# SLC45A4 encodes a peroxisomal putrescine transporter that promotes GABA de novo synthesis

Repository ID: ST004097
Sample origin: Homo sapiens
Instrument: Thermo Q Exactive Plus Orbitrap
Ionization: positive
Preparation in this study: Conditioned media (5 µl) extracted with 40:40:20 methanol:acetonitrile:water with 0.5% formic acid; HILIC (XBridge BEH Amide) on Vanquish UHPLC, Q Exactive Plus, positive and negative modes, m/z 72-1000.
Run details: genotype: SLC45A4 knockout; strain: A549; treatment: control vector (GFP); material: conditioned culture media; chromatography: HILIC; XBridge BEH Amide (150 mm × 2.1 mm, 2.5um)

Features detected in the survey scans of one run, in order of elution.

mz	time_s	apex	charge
158.056	840	3.9e4	-
240.131	840	4.9e4	-
183.077	840	4.1e4	-
302.269	841	3.9e4	-
207.123	841	3.8e4	-
151.087	842	3.9e4	-
153.091	842	4.1e4	-
230.139	843	4.3e4	-
132.066	843	3.8e4	-
155.107	844	4.2e4	-
95.086	844	3.9e4	-
301.056	847	4.0e4	-
162.113	847	3.9e4	-
243.064	849	4.3e4	-
84.056	851	3.8e4	-
274.274	853	4.7e4	-
151.087	853	3.8e4	-
175.001	855	3.8e4	-
207.123	857	3.8e4	-
650.396	858	4.0e4	-
183.113	861	4.0e4	-
225.110	862	3.9e4	-
230.248	864	5.5e4	-
208.935	865	5.3e4	-
213.160	865	4.8e4	-
420.279	865	4.7e4	-
151.087	865	3.9e4	-
268.176	869	3.9e4	-
302.196	869	3.9e4	-
163.983	871	4.6e4	-
188.092	872	4.2e4	-
153.091	872	3.9e4	-
327.201	872	3.9e4	-
178.134	874	4.2e4	-
117.066	874	3.9e4	-
166.098	874	3.8e4	-
327.201	877	3.9e4	-
371.252	877	3.9e4	-
105.043	881	3.9e4	-
181.134	882	4.2e4	-
